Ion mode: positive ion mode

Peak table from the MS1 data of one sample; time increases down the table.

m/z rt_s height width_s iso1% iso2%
605.589 1047 1.3e1 5 - -
493.448 1047 1.2e1 5 - -
645.607 1047 1.2e1 4 - -
494.475 1047 1.0e1 6 - -
634.642 1048 3.2e1 13 - -
642.608 1048 1.4e1 3 - -
483.437 1048 5.1e0 3 - -
620.619 1048 3.8e1 5 - -
566.565 1048 3.3e1 8 - -
648.651 1048 2.5e1 5 - -
596.619 1048 2.5e1 4 - -
579.568 1048 1.6e1 4 - -
628.564 1048 1.4e1 4 - -
107.969 1048 7.1e0 3 - -
146.982 1049 4.0e1 7 - -
594.594 1049 3.1e1 3 - -
406.325 1049 1.6e1 5 - -
686.662 1049 1.6e1 5 - -
111.022 1049 1.5e1 5 - -
584.597 1049 1.4e1 3 - -
597.631 1049 1.1e1 7 - -
675.528 1049 1.0e1 6 - -
610.167 1049 9.1e0 4 - -
582.611 1049 2.9e1 6 - -
644.609 1049 2.6e1 8 - -
215.129 1049 2.1e1 7 - -
506.475 1049 1.2e1 4 - -
136.025 1049 1.1e1 5 - -
467.449 1049 8.1e0 3 - -
462.869 1049 6.1e0 7 - -
590.565 1050 2.6e1 7 - -
607.596 1050 2.0e1 4 - -
603.564 1050 1.2e1 4 - -
721.574 1050 1.1e1 5 - -
373.234 1050 5.1e0 5 - -
265.967 1050 3.9e1 3 - -
540.545 1050 2.9e1 8 - -
590.574 1050 2.7e1 7 - -
112.087 1050 1.7e1 6 - -
520.485 1050 1.5e1 6 - -
600.554 1050 1.2e1 4 - -
512.515 1051 1.8e1 7 - -
570.485 1051 1.4e1 7 - -
149.928 1051 1.3e1 6 - -
586.547 1051 1.1e1 4 - -
675.648 1051 1.0e1 4 - -
453.795 1051 6.2e0 6 - -
580.589 1051 3.7e1 4 - -
634.630 1051 3.3e1 4 - -
540.554 1051 2.4e1 5 - -
595.592 1051 2.0e1 3 - -
617.561 1051 1.2e1 3 - -
147.943 1051 1.0e1 4 - -
608.604 1052 3.4e1 6 - -
674.644 1052 1.3e1 5 - -
661.643 1052 1.0e1 2 - -
576.423 1052 1.0e1 4 - -
197.974 1052 8.1e0 4 - -
596.614 1052 2.5e1 4 - -
229.138 1052 1.6e1 7 - -
124.087 1052 1.4e1 15 - -
647.620 1052 1.0e1 5 - -
510.496 1053 1.6e1 7 - -
111.018 1053 1.5e1 6 - -
555.571 1053 1.3e1 4 - -
492.449 1053 9.4e0 4 - -
552.553 1053 3.4e1 16 - -
632.621 1053 2.7e1 4 - -
454.424 1053 6.1e0 4 - -
604.575 1054 3.2e1 18 - -
141.961 1054 3.0e1 6 - -
532.486 1054 1.3e1 6 - -
592.580 1054 3.5e1 3 - -
580.564 1054 2.8e1 4 - -
576.545 1054 2.6e1 7 - -
719.685 1054 1.1e1 2 - -
182.195 1055 3.9e1 5 - -
406.340 1055 1.9e1 8 - -
534.500 1055 1.9e1 5 - -
548.526 1055 1.8e1 4 - -
183.197 1055 9.1e0 5 - -
129.989 1055 3.3e1 15 - -
568.569 1055 2.2e1 4 - -
147.990 1055 1.4e1 4 - -
413.279 1056 3.4e1 7 - -
632.612 1056 3.4e1 4 - -
538.538 1056 3.1e1 9 - -
602.551 1056 1.7e1 6 - -
531.388 1056 1.7e1 4 - -
355.282 1056 1.3e1 6 - -
538.526 1057 2.7e1 9 - -
734.801 1057 1.8e1 5 - -
102.096 1057 1.3e1 4 - -
575.405 1057 1.0e1 5 - -
594.589 1057 3.4e1 6 60 -
469.921 1057 3.4e1 6 - -
660.629 1058 1.8e1 5 - -
676.672 1058 1.8e1 4 - -
259.153 1058 1.4e1 4 - -
504.447 1058 1.1e1 4 - -
583.599 1058 9.1e0 6 - -
401.936 1058 3.3e1 4 - -
413.270 1058 3.0e1 7 - -
537.919 1058 2.2e1 5 - -
107.971 1059 8.1e0 4 - -
770.841 1059 2.9e1 6 - -
597.601 1059 2.1e1 6 - -
721.595 1059 1.5e1 5 - -
690.692 1059 1.0e1 4 - -
634.877 1060 3.6e1 8 - -
215.126 1060 2.0e1 6 - -
579.543 1060 2.0e1 3 - -
530.838 1060 1.8e1 8 - -
906.825 1060 1.7e1 4 - -
642.583 1060 1.7e1 4 - -
541.567 1060 1.1e1 4 - -
659.627 1060 9.1e0 6 - -
590.563 1061 3.2e1 4 - -
469.930 1061 2.9e1 7 - -
605.570 1061 1.8e1 5 - -
558.497 1061 1.5e1 5 - -
242.923 1061 1.2e1 5 - -
648.638 1061 3.2e1 12 - -
620.615 1061 3.2e1 8 - -
610.627 1061 2.9e1 7 - -
630.601 1061 2.9e1 3 - -
568.579 1061 2.6e1 4 - -
510.499 1061 1.8e1 4 - -
554.566 1062 3.2e1 16 - -
215.134 1062 2.2e1 5 - -
217.111 1062 2.0e1 3 - -
520.487 1062 1.4e1 4 - -
692.722 1062 1.2e1 6 - -
576.553 1063 3.3e1 6 - -
102.131 1063 1.7e1 4 - -
704.711 1063 1.3e1 6 - -
707.495 1063 1.3e1 5 - -
462.852 1063 1.0e1 5 - -
620.603 1063 4.0e1 6 - -
706.730 1063 1.7e1 6 - -
157.084 1063 1.0e1 5 - -
618.599 1064 3.2e1 7 - -
588.547 1064 2.3e1 13 - -
592.583 1064 3.7e1 5 46 -
512.518 1064 1.9e1 6 - -
634.633 1065 3.5e1 4 - -
628.582 1065 1.7e1 4 - -
229.146 1065 1.5e1 4 - -
149.939 1065 1.2e1 3 - -
580.585 1066 3.6e1 4 - -
646.613 1066 2.5e1 8 - -
638.650 1066 2.4e1 6 - -
616.574 1066 2.2e1 6 - -
141.963 1066 1.7e1 7 - -
608.606 1067 2.9e1 5 - -
666.686 1068 1.8e1 4 - -
528.841 1068 3.4e1 4 - -
634.647 1069 3.9e1 4 - -
648.649 1069 3.8e1 7 - -
663.661 1069 3.4e1 3 - -
642.608 1069 1.9e1 5 - -
650.652 1069 3.2e1 6 - -
445.808 1070 3.8e1 5 - -
178.991 1070 3.1e1 4 - -
654.630 1070 2.7e1 3 - -
637.630 1070 2.1e1 5 - -
463.713 1071 1.4e1 3 - -
328.893 1072 3.2e1 4 - -
343.820 1072 1.3e1 5 - -
341.814 1073 3.9e1 3 - -
381.765 1073 2.3e1 3 - -
214.893 1073 2.3e1 3 - -
413.740 1073 2.2e1 3 - -
360.814 1073 2.2e1 4 - -
394.784 1073 1.1e1 3 - -
313.816 1074 3.7e1 4 - -
160.962 1074 1.8e1 4 - -
539.720 1074 1.6e1 4 - -
398.759 1074 1.5e1 6 - -
410.778 1075 1.4e1 2 - -
217.862 1075 1.2e1 5 - -
130.012 1075 1.2e1 7 - -
515.685 1075 8.1e0 4 - -
127.455 1076 1.4e1 11 - -
155.982 1076 2.6e1 3 - -
409.796 1076 2.3e1 5 - -
109.519 1076 6.1e0 3 - -
494.812 1077 4.0e1 4 - -
512.816 1077 3.8e1 3 - -
146.979 1077 2.9e1 12 - -
298.914 1077 8.9e0 5 - -
260.875 1077 3.4e1 8 - -
288.897 1077 2.5e1 5 - -
597.643 1077 2.0e1 4 - -
145.991 1077 1.0e1 4 - -
126.966 1078 2.4e1 7 - -
420.787 1078 2.3e1 3 - -
180.993 1078 1.9e1 3 - -
113.020 1078 9.1e0 5 - -
109.022 1078 2.1e1 12 - -
108.963 1078 1.2e1 4 - -
148.474 1078 1.0e1 9 - -
103.958 1079 1.1e1 4 - -
109.517 1079 6.1e0 6 - -
183.989 1079 3.7e1 6 - -
244.384 1079 8.1e0 3 - -
184.988 1080 3.4e1 4 - -
288.887 1080 2.0e1 6 - -
153.004 1080 1.7e1 5 - -
125.968 1080 1.5e1 3 - -
273.888 1080 1.1e1 5 - -
217.859 1080 1.5e1 7 - -
303.343 1080 8.1e0 5 - -
367.789 1080 4.1e0 3 - -
131.968 1081 2.9e1 4 - -
285.899 1081 2.5e1 6 - -
305.890 1081 2.0e1 4 - -
176.972 1081 1.8e1 6 - -
141.001 1081 1.2e1 4 - -
272.888 1081 8.1e0 5 - -
499.698 1081 4.1e0 8 - -
185.923 1081 1.3e1 5 - -
183.985 1082 3.5e1 6 - -
318.794 1082 2.9e1 5 - -
137.970 1082 1.0e1 6 - -
234.873 1082 6.1e0 3 - -
115.967 1082 3.6e1 18 - -
129.958 1082 2.1e1 3 - -
465.745 1082 1.3e1 3 - -
260.879 1083 3.6e1 5 - -
276.897 1083 3.2e1 7 - -
262.867 1083 2.6e1 5 - -
127.459 1083 1.2e1 5 - -
638.635 1083 8.1e0 5 - -
596.649 1083 6.1e0 6 - -
406.790 1083 2.1e1 9 - -
112.957 1084 3.6e1 6 - -
512.828 1084 3.3e1 8 - -
242.894 1084 1.2e1 2 - -
609.686 1084 8.7e0 3 - -
235.871 1085 1.1e1 4 - -
493.757 1085 5.0e0 5 - -
509.725 1085 3.3e1 10 - -
244.876 1085 2.7e1 5 - -
218.867 1085 1.4e1 3 - -
278.902 1085 5.7e0 4 - -
278.898 1086 6.1e0 5 - -
247.870 1086 2.0e1 5 - -
102.016 1086 6.1e0 6 - -
376.302 1086 6.1e0 3 - -
525.694 1087 1.2e1 4 - -
100.014 1087 1.1e1 3 - -
310.852 1087 9.1e0 5 - -
127.453 1087 6.1e0 4 - -
527.683 1087 3.0e0 5 - -
480.723 1088 2.7e1 6 - -
435.729 1088 1.0e1 5 - -
398.757 1088 5.5e0 6 - -
137.971 1088 1.0e1 3 - -
147.965 1089 2.1e1 6 - -
418.798 1089 8.1e0 4 - -
156.970 1089 2.9e1 6 - -
235.874 1089 1.4e1 4 - -
256.890 1090 3.5e1 7 - -
103.955 1090 8.0e0 4 - -
303.885 1090 3.6e1 3 - -
140.964 1090 2.4e1 4 - -
100.508 1091 2.3e1 10 - -
512.816 1091 1.9e1 4 - -
129.957 1091 1.2e1 4 - -
275.890 1092 2.5e1 5 - -
112.961 1092 2.6e1 6 - -
276.897 1092 2.5e1 3 - -
117.934 1093 1.9e1 4 - -
138.984 1093 1.2e1 6 - -
110.519 1093 7.1e0 7 - -
112.013 1093 1.8e1 5 - -
201.863 1093 4.1e0 3 - -
486.711 1093 3.0e0 5 - -
149.956 1094 1.5e1 9 - -
414.758 1094 1.0e1 6 - -
139.021 1094 4.1e0 7 - -
185.929 1095 9.1e0 4 - -
510.714 1095 6.1e0 6 - -
193.924 1096 1.2e1 9 - -
140.999 1096 1.0e1 6 - -
241.889 1096 2.6e1 7 - -
265.875 1096 1.0e1 4 - -
454.790 1096 3.0e0 3 - -
481.726 1097 8.1e0 5 - -
156.967 1097 1.9e1 6 - -
109.963 1097 5.1e0 3 - -
180.999 1098 8.1e0 6 - -
316.829 1098 3.0e0 5 - -
143.462 1098 3.0e0 4 - -
525.714 1099 9.1e0 6 - -
358.827 1099 3.0e0 4 - -
160.967 1099 7.8e0 3 - -
131.974 1100 1.6e1 9 - -
595.651 1100 4.1e0 4 - -
103.951 1100 3.0e0 3 - -
101.966 1100 6.1e0 5 - -
100.963 1100 3.0e0 6 - -
113.903 1100 2.6e0 5 - -
288.898 1101 4.1e0 2 - -
136.464 1101 3.0e0 3 - -
156.974 1102 2.7e1 5 - -
296.871 1102 3.0e0 3 - -
114.969 1102 3.5e1 5 - -
107.954 1102 7.1e0 4 - -
509.714 1102 6.1e0 4 - -
129.968 1102 3.0e0 5 - -
345.868 1102 3.0e0 3 - -
470.794 1103 9.1e0 4 - -
261.887 1103 8.1e0 3 - -
124.962 1103 6.4e0 5 - -
243.890 1103 4.1e0 5 - -
184.993 1103 1.1e1 6 - -
131.970 1103 9.1e0 6 - -
111.971 1104 2.2e1 7 - -
126.976 1104 9.1e0 5 - -
494.812 1104 4.1e0 4 - -
467.796 1104 3.0e0 4 - -
140.957 1104 1.3e1 4 - -
131.929 1104 7.5e0 5 - -
125.957 1104 7.1e0 3 - -
598.705 1104 3.0e0 4 - -
182.986 1105 3.8e1 4 - -
132.977 1105 4.1e0 3 - -
210.931 1105 5.1e0 4 - -
112.967 1106 1.6e1 7 - -
111.020 1106 1.2e1 4 - -
293.864 1106 6.1e0 5 - -
110.018 1106 1.0e1 5 - -
226.890 1106 2.0e0 4 - -
125.964 1107 6.1e0 4 - -
294.841 1107 2.0e0 4 - -
126.962 1107 1.1e1 3 - -
223.986 1107 4.1e0 3 - -
338.843 1108 1.0e1 9 - -
147.059 1108 2.1e0 7 - -
158.002 1108 9.5e0 4 - -
160.977 1108 5.1e0 4 - -
118.942 1109 2.4e1 8 - -
236.942 1109 1.0e1 3 - -
111.974 1110 1.9e1 5 - -
276.900 1110 1.6e1 4 - -
182.982 1110 3.6e1 4 - -
115.969 1110 1.9e1 4 - -
139.023 1110 6.1e0 3 - -
453.794 1111 1.9e1 4 - -
391.315 1111 2.0e0 3 - -
530.722 1111 2.0e0 3 - -
140.957 1112 1.1e1 5 - -
293.873 1112 4.4e0 3 - -
242.887 1112 4.1e0 3 - -
145.929 1113 2.8e1 4 - -
275.892 1113 1.0e1 3 - -
101.970 1113 7.1e0 3 - -
117.941 1113 2.7e1 7 - -
131.976 1113 9.1e0 3 - -
420.791 1113 7.6e0 6 - -
184.980 1114 2.1e1 4 - -
237.938 1114 3.9e0 4 - -
139.020 1114 4.8e0 5 - -
223.072 1114 3.0e0 5 - -
118.945 1115 3.8e1 10 - -
176.977 1115 4.1e0 5 - -
152.968 1115 4.1e0 5 - -
120.018 1115 3.0e0 5 - -
135.944 1116 2.2e1 8 - -
276.894 1117 1.1e1 6 - -
140.998 1117 9.0e0 4 - -
454.736 1117 3.0e0 6 - -
111.024 1118 7.1e0 5 - -
259.893 1118 7.1e0 5 - -
139.022 1118 4.9e0 3 - -
111.967 1119 1.4e1 2 - -
480.723 1119 4.1e0 5 - -
142.684 1119 3.0e0 5 - -
118.943 1119 3.9e1 5 - -
363.791 1119 1.2e1 4 - -
156.966 1119 9.1e0 5 - -
247.868 1119 4.1e0 4 - -
114.970 1120 2.2e1 8 - -
241.883 1120 1.9e1 10 - -
338.838 1120 7.1e0 8 - -
258.889 1120 3.2e1 3 - -
136.953 1120 2.0e0 4 - -
159.967 1121 2.5e1 9 - -
242.895 1121 4.1e0 6 - -
102.012 1121 4.1e0 6 - -
160.976 1121 3.0e0 3 - -
422.817 1121 2.0e0 4 - -
117.937 1122 3.1e1 11 - -
553.682 1124 2.0e0 3 - -
241.890 1124 1.8e1 5 - -
340.862 1124 2.0e0 4 - -
107.953 1125 1.7e1 13 - -
100.936 1125 1.5e1 9 - -
